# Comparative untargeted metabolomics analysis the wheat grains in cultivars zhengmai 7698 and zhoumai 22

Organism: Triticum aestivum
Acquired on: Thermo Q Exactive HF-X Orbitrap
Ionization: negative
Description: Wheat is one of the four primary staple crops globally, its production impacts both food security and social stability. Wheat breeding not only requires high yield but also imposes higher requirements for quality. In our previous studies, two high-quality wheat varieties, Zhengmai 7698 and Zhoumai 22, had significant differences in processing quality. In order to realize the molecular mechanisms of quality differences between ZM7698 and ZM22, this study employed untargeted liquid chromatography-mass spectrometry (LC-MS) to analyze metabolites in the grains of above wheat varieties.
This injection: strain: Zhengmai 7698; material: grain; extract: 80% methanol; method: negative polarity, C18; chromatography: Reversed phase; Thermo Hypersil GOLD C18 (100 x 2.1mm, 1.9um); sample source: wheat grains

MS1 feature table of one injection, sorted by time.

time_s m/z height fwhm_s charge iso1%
2 141.018 9.2e6 3 - -
4 121.028 1.7e7 3 - -
25 141.018 1.0e7 8 1 6
26 121.028 2.0e7 9 - -
30 141.018 8.4e6 2 - -
31 320.887 1.4e7 3 1 7
31 133.050 9.8e6 2 - -
31 190.928 3.5e7 3 - -
31 121.028 3.2e7 22 - -
31 134.864 3.1e7 2 - -
31 161.045 1.5e7 4 1 8
31 146.938 1.2e7 3 - -
31 207.051 9.7e6 4 - -
32 160.976 1.7e7 2 1 3
32 146.960 1.1e7 2 - -
32 164.927 9.4e6 3 - -
32 174.956 1.8e8 3 1 3
32 304.914 3.9e7 2 1 5
32 242.944 2.3e7 2 1 4
32 112.985 1.6e7 3 1 3
32 178.977 1.1e7 3 1 4
32 310.931 8.6e6 2 1 5
34 116.927 2.2e7 4 - -
34 235.926 1.0e7 6 1 4
38 134.864 1.4e7 4 - -
40 134.864 1.2e7 2 - -
41 134.864 1.1e7 2 - -
42 112.985 1.5e7 2 - -
43 132.867 1.0e7 11 - -
43 134.864 1.1e7 5 - -
49 112.985 1.6e7 8 - -
50 134.864 1.0e7 4 - -
52 112.985 1.6e7 2 - -
52 134.864 1.0e7 2 - -
54 121.028 2.3e7 12 - -
54 112.985 1.6e7 3 - -
54 132.867 9.7e6 7 - -
58 134.864 9.7e6 4 - -
60 112.985 1.6e7 1 - -
61 112.985 1.6e7 2 - -
62 112.985 1.6e7 1 - -
64 112.985 1.6e7 5 - -
64 134.864 9.1e6 2 - -
64 132.867 8.4e6 4 - -
65 160.841 1.4e7 2 - -
65 162.838 1.3e7 2 1 18
67 226.966 1.2e7 8 - -
67 148.949 9.7e6 7 1 15
68 262.930 1.1e7 6 1 27
69 387.941 2.2e7 4 - -
69 388.937 1.9e7 4 1 31
69 158.978 2.4e8 7 1 11
69 272.959 2.0e8 5 1 31
69 386.940 4.7e7 4 - -
69 130.983 3.3e7 6 1 2
69 307.907 2.7e7 5 - -
69 402.917 1.6e7 4 1 32
69 306.909 1.3e7 5 - -
69 421.888 1.0e7 4 - -
69 500.920 1.0e7 4 - -
70 288.937 3.2e7 5 1 15
70 193.926 9.3e6 7 - -
72 128.959 9.3e7 2 - -
72 410.863 2.9e7 3 1 19
72 326.902 2.5e7 2 1 16
72 242.940 2.2e7 3 1 14
73 364.870 1.6e7 3 1 7
73 532.793 1.4e7 3 1 7
73 448.831 1.3e7 3 1 7
73 616.754 1.2e7 3 1 8
73 280.908 1.1e7 3 - -
73 784.678 1.1e7 3 1 19
74 128.959 1.5e8 2 1 2
74 296.882 8.5e7 3 1 4
74 380.844 8.1e7 3 1 6
74 464.805 5.5e7 3 1 7
74 548.767 4.9e7 3 1 8
74 632.729 4.0e7 3 1 10
74 716.690 3.3e7 3 1 18
74 800.652 2.9e7 2 1 26
74 884.613 2.1e7 2 1 29
74 212.921 1.8e7 3 1 3
74 968.574 1.1e7 2 - -
74 700.716 1.1e7 3 1 15
74 970.573 1.0e7 2 - -
75 387.115 6.4e7 3 1 15
75 471.076 4.1e7 3 1 15
75 215.007 1.9e7 2 - -
75 370.815 1.3e7 2 - -
75 286.854 1.1e7 2 - -
75 131.082 1.1e7 5 1 5
75 538.738 8.5e6 2 - -
75 454.777 8.3e6 2 - -
76 173.104 2.5e7 5 1 7
76 342.113 2.3e7 3 1 27
76 118.930 1.5e7 2 - -
76 461.048 1.3e7 2 - -
76 301.056 8.3e6 2 - -
76 204.978 2.9e7 3 1 4
76 154.061 2.4e7 5 1 7
76 473.163 1.7e7 3 1 18
76 332.697 1.5e7 2 - -
76 334.694 1.2e7 2 - -
77 131.045 3.0e8 3 1 4
77 451.019 4.9e7 3 1 13
77 108.901 3.4e7 3 - -
77 113.035 3.0e7 3 1 5
77 114.019 1.8e7 4 1 5
77 526.948 1.5e7 3 - -
77 524.951 1.3e7 3 1 15
77 160.841 6.7e7 3 1 3
77 333.060 5.2e7 6 1 11
77 164.835 2.0e7 3 1 5
77 170.901 1.1e7 4 - -
78 132.029 2.4e8 4 1 4
78 197.807 1.4e8 3 1 2
78 195.811 1.1e8 3 - -
78 214.048 3.7e7 4 1 6
78 145.061 1.9e7 3 1 7
78 201.802 1.4e7 3 - -
78 218.035 1.1e7 4 - -
78 305.065 3.4e7 4 1 10
78 168.042 3.3e7 4 1 4
78 275.054 2.2e7 3 1 10
78 253.057 1.6e7 4 1 10
78 241.093 1.6e7 3 1 22
78 277.070 9.3e6 3 1 8
79 242.080 3.4e8 3 1 7
79 217.048 2.8e8 3 1 7
79 245.043 1.3e8 3 1 6
79 292.072 7.4e7 3 1 9
79 215.032 5.7e7 4 1 7
79 128.034 3.2e7 3 - -
79 354.073 2.6e7 3 - -
79 207.051 2.6e7 4 1 10
79 152.995 2.1e7 3 - -
79 421.076 1.7e7 4 - -
79 583.129 1.5e7 3 1 18
79 168.980 1.5e7 3 - -
79 193.035 1.4e7 3 - -
79 225.061 1.2e7 4 - -
79 355.088 8.6e6 4 - -
80 165.040 5.4e8 3 1 6
80 195.051 3.6e8 3 1 7
80 146.045 3.1e8 3 1 6
80 168.033 1.3e8 2 1 4
80 239.077 1.3e8 3 1 9
80 209.030 1.0e8 3 1 7
80 181.071 9.5e7 3 1 7
80 187.037 4.6e7 2 - -
80 302.101 2.1e7 3 1 8
80 357.104 1.7e7 4 1 14
80 606.075 1.6e7 3 - -
80 152.047 1.4e7 2 - -
80 189.034 1.3e7 3 - -
80 218.026 1.2e7 3 - -
80 237.061 1.1e7 3 - -
80 634.189 1.1e7 4 1 20
80 227.077 9.2e6 4 - -
80 219.098 8.9e6 3 - -
80 439.086 5.1e7 8 1 12
80 451.123 3.0e7 2 1 15
80 157.036 2.4e7 4 - -
80 135.029 2.0e7 5 - -
80 796.242 1.5e7 2 - -
80 197.066 1.3e7 8 - -
80 162.076 9.0e6 3 - -
81 701.192 1.2e8 9 1 25
81 223.046 6.2e7 8 1 7
81 488.162 2.9e7 2 1 18
81 151.060 2.5e7 6 1 6
81 404.104 2.4e7 7 1 14
81 473.163 1.9e7 4 1 20
81 669.210 1.1e7 8 1 24
81 863.244 1.1e7 8 1 35
81 722.199 8.5e6 2 - -
81 377.086 1.5e9 5 1 14
81 539.139 1.3e9 9 1 20
81 507.157 2.7e7 4 1 17
81 650.216 2.6e7 8 1 26
81 635.216 1.5e7 11 1 17
82 1046.310 8.6e6 11 - -
82 661.207 8.5e6 11 - -
82 209.066 1.4e8 9 - -
82 267.072 9.5e7 11 1 10
82 115.003 4.4e7 3 - -
82 111.008 4.2e7 6 1 8
82 281.088 2.1e7 12 1 12
82 236.077 1.4e7 8 - -
83 133.013 6.1e8 15 1 5
83 179.055 3.5e7 10 1 8
83 719.202 2.1e7 9 1 30
83 341.090 1.4e7 10 - -
83 533.172 8.4e6 9 - -
83 387.114 7.2e8 11 1 15
83 475.130 5.9e7 10 1 17
83 609.189 3.5e7 10 1 21
83 661.176 2.8e7 9 1 35
83 881.255 1.8e7 10 1 34
83 149.045 1.0e7 9 - -
